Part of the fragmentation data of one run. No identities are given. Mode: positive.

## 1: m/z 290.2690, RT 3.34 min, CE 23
51.004/35
68.879/40
135.153/36
235.079/41
255.068/39
261.055/44
273.076/45
276.986/65
290.269/999

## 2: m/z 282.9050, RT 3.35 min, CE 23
57.923/640
109.101/711
124.058/683
252.268/999
264.270/676

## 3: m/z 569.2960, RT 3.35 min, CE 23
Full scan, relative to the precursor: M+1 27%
102.042/935
131.058/911
240.958/932
251.161/818
282.708/859
371.164/944
385.352/999

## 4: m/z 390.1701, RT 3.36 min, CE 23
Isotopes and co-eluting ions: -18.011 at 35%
70.015/883
139.880/710
145.009/707
233.845/758
240.098/817
350.412/819
363.372/999

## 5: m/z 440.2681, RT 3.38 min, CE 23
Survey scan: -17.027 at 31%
162.199/996
202.251/999
260.118/900
312.331/952
416.379/866

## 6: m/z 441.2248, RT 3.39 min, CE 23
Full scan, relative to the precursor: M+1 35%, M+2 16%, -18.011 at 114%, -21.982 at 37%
51.960/43
100.971/40
428.423/43
441.224/999

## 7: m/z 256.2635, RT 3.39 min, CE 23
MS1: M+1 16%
256.263/999

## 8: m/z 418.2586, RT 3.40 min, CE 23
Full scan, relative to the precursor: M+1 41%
79.006/490
84.948/502
91.893/529
109.092/556
202.089/999
268.198/608
297.715/516
406.957/547

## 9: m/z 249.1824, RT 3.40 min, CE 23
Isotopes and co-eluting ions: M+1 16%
109.060/14
118.968/13
184.950/16
237.936/15
249.183/999

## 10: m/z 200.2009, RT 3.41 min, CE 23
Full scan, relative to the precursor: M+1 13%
88.076/10
200.201/999

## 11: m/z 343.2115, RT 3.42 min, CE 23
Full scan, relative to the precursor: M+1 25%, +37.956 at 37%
63.945/932
103.969/999
254.921/908
271.937/872
286.795/983

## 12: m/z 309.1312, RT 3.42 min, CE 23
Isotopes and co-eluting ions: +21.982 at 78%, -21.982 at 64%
122.051/94
309.131/999

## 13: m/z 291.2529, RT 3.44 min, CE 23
187.789/236
194.040/216
202.066/413
221.154/265
237.055/697
249.004/224
255.065/770
273.076/999
276.987/548

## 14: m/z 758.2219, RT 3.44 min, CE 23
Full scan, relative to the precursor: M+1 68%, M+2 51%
149.045/145
221.085/133
239.095/265
281.051/217
299.062/999
355.070/449
359.028/385
415.037/335
429.088/502
503.107/500

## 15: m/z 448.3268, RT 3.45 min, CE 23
74.983/941
97.885/999
125.953/912
178.209/975
224.176/958
229.097/862

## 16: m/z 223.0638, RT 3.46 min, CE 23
120.023/89
223.064/999

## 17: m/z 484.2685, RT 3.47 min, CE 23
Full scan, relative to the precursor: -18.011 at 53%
60.125/515
62.492/478
65.400/522
66.523/474
74.364/518
320.339/539
430.552/454
484.274/999

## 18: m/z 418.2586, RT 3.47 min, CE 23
87.936/978
106.981/804
163.842/852
234.940/999
257.266/863
343.999/887
389.335/935

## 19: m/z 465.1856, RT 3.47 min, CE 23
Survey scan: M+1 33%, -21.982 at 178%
62.982/163
158.914/136
164.191/133
208.825/137
283.708/150
303.813/141
365.133/237
421.196/164
439.206/999
465.185/448

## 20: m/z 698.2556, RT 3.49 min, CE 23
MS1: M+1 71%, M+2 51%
80.948/565
99.851/410
204.198/435
225.043/646
239.095/511
295.103/714
299.062/507
301.001/431
369.122/999
647.218/390

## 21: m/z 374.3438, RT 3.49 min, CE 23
169.095/942
255.028/915
286.053/878
289.976/841
299.803/999
312.311/914

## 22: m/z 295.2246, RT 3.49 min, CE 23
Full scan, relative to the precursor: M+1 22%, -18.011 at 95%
124.057/98
192.873/99
217.101/197
263.234/102
295.225/999

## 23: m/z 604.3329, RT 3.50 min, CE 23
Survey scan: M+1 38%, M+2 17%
69.062/556
88.102/449
179.116/460
202.066/756
202.089/999
520.162/491

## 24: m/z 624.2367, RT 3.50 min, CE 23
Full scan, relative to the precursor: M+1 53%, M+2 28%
80.948/911
110.950/830
115.030/838
221.084/999
234.072/836
295.104/878
506.414/928
530.214/808
534.117/833

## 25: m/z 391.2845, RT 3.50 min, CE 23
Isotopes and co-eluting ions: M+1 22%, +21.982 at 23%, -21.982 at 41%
58.905/895
130.988/999
156.023/853
213.266/903
366.368/937

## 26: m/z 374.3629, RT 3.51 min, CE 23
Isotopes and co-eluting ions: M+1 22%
109.966/17
157.829/17
235.241/18
244.102/18
374.365/999

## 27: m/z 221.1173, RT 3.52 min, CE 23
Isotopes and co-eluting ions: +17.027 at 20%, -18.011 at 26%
56.073/42
90.977/162
95.086/49
142.138/41
221.117/999

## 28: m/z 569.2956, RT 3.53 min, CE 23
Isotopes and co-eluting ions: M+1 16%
60.253/809
128.020/821
183.772/999
309.024/965

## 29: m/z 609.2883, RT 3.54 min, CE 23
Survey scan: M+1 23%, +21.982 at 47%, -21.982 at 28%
191.117/49
355.070/314
415.036/53
501.391/46
577.261/92
609.287/999

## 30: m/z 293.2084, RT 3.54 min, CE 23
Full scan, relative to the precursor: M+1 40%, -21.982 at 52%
105.048/43
293.209/999

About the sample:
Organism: Homo sapiens
Mass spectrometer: Thermo Orbitrap Exploris 240
Study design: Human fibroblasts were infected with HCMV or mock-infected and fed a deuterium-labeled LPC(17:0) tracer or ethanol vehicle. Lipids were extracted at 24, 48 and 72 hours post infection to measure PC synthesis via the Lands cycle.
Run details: material: cultured fibroblast cells; time: 72 hours post infection; treatment: HCMV infection (TB40/E-GFP); strain: HFF-hTERT fibroblasts; sample source: Primary human fibroblast cells (HFF)
Dataset: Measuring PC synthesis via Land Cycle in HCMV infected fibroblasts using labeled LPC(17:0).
